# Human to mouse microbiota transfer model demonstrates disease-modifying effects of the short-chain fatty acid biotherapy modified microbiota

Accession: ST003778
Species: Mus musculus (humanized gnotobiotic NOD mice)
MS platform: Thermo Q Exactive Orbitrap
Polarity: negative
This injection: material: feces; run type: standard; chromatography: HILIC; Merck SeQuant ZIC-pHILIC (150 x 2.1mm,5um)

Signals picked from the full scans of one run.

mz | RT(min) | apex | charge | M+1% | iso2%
568.738 | 21.75 | 3.5e4 | - | - | -
610.720 | 21.75 | 3.2e4 | - | - | -
253.394 | 21.75 | 3.1e4 | - | - | -
338.836 | 21.77 | 4.8e4 | - | - | -
558.749 | 21.77 | 4.6e4 | - | - | -
500.785 | 21.77 | 3.3e4 | - | - | -
576.731 | 21.77 | 3.1e4 | - | - | -
580.740 | 21.79 | 4.3e4 | - | - | -
519.771 | 21.79 | 4.2e4 | - | - | -
530.766 | 21.80 | 5.8e4 | - | - | -
272.865 | 21.80 | 4.2e4 | - | - | -
311.849 | 21.82 | 4.1e4 | - | - | -
272.884 | 21.84 | 5.7e4 | - | - | -
508.774 | 21.85 | 6.7e4 | - | - | -
522.778 | 21.85 | 3.1e4 | - | - | -
355.848 | 21.87 | 1.6e5 | - | - | -
569.745 | 21.87 | 3.8e4 | - | - | -
548.750 | 21.88 | 3.2e4 | - | - | -
338.989 | 21.90 | 5.7e4 | - | - | -
364.827 | 21.90 | 4.6e4 | - | - | -
553.768 | 21.90 | 3.4e4 | - | - | -
630.714 | 21.90 | 3.4e4 | - | - | -
317.882 | 21.90 | 3.1e4 | - | - | -
499.776 | 21.92 | 4.0e4 | - | - | -
395.821 | 21.93 | 3.7e4 | - | - | -
674.701 | 21.93 | 3.3e4 | - | - | -
579.741 | 21.93 | 3.2e4 | - | - | -
498.776 | 21.93 | 3.0e4 | - | - | -
343.838 | 21.97 | 5.7e4 | - | - | -
328.364 | 21.97 | 3.0e4 | - | - | -
278.864 | 22.01 | 4.4e4 | - | - | -
90.981 | 22.03 | 3.7e4 | - | - | -
336.353 | 22.05 | 3.1e4 | - | - | -
570.745 | 22.06 | 3.9e4 | - | - | -
417.812 | 22.08 | 4.5e4 | - | - | -
636.729 | 22.08 | 3.5e4 | - | - | -
375.845 | 22.09 | 4.1e4 | - | - | -
644.716 | 22.09 | 3.5e4 | - | - | -
90.965 | 22.09 | 3.0e4 | - | - | -
521.779 | 22.09 | 3.0e4 | - | - | -
363.835 | 22.11 | 6.0e4 | - | - | -
446.792 | 22.13 | 6.6e4 | - | - | -
505.766 | 22.13 | 3.6e4 | - | - | -
317.866 | 22.13 | 3.4e4 | - | - | -
354.834 | 22.14 | 4.7e4 | - | - | -
572.753 | 22.14 | 3.5e4 | - | - | -
210.932 | 22.14 | 3.3e4 | - | - | -
386.837 | 22.16 | 3.2e4 | - | - | -
489.304 | 22.17 | 5.8e4 | - | - | -
488.309 | 22.17 | 5.1e4 | - | - | -
199.910 | 22.24 | 6.0e4 | - | - | -
90.977 | 22.26 | 3.5e4 | - | - | -
462.806 | 22.26 | 3.2e4 | - | - | -
632.719 | 22.27 | 3.1e4 | - | - | -
540.763 | 22.27 | 3.0e4 | - | - | -
630.713 | 22.34 | 3.2e4 | - | - | -
558.749 | 22.34 | 3.1e4 | - | - | -
521.983 | 22.35 | 6.5e4 | - | - | -
503.796 | 22.35 | 3.3e4 | - | - | -
611.731 | 22.35 | 3.1e4 | - | - | -
245.404 | 22.35 | 3.0e4 | - | - | -
440.818 | 22.37 | 3.4e4 | - | - | -
281.871 | 22.39 | 4.9e4 | - | - | -
608.723 | 22.39 | 3.2e4 | - | - | -
485.771 | 22.39 | 3.0e4 | - | - | -
94.993 | 22.40 | 4.7e4 | - | - | -
497.777 | 22.40 | 3.5e4 | - | - | -
90.977 | 22.44 | 3.2e4 | - | - | -
641.709 | 22.44 | 3.1e4 | - | - | -
90.980 | 22.45 | 3.1e4 | - | - | -
96.977 | 22.50 | 9.5e4 | - | - | -
506.765 | 22.52 | 3.0e4 | - | - | -
498.777 | 22.55 | 3.0e4 | - | - | -
512.781 | 22.57 | 3.0e4 | - | - | -
90.976 | 22.58 | 3.5e4 | - | - | -
564.767 | 22.66 | 3.0e4 | - | - | -
407.816 | 22.68 | 3.7e4 | - | - | -
502.785 | 22.71 | 4.2e4 | - | - | -
403.808 | 22.71 | 3.8e4 | - | - | -
90.981 | 22.75 | 3.8e4 | - | - | -
500.785 | 22.76 | 3.3e4 | - | - | -
395.821 | 22.76 | 3.0e4 | - | - | -
90.965 | 22.79 | 3.4e4 | - | - | -
512.781 | 22.83 | 3.4e4 | - | - | -
94.993 | 22.84 | 6.4e4 | - | - | -
90.977 | 22.89 | 3.2e4 | - | - | -
506.764 | 22.93 | 3.5e4 | - | - | -
490.789 | 22.93 | 3.0e4 | - | - | -
261.876 | 22.93 | 3.0e4 | - | - | -
423.804 | 22.94 | 3.4e4 | - | - | -
514.793 | 22.94 | 3.2e4 | - | - | -
612.729 | 23.01 | 3.0e4 | - | - | -
90.980 | 23.02 | 3.5e4 | - | - | -
90.965 | 23.04 | 3.3e4 | - | - | -
526.757 | 23.04 | 3.1e4 | - | - | -
331.845 | 23.06 | 5.8e4 | - | - | -
630.713 | 23.06 | 3.0e4 | - | - | -
348.857 | 23.07 | 3.0e4 | - | - | -
572.754 | 23.09 | 4.4e4 | - | - | -
381.818 | 23.09 | 3.5e4 | - | - | -
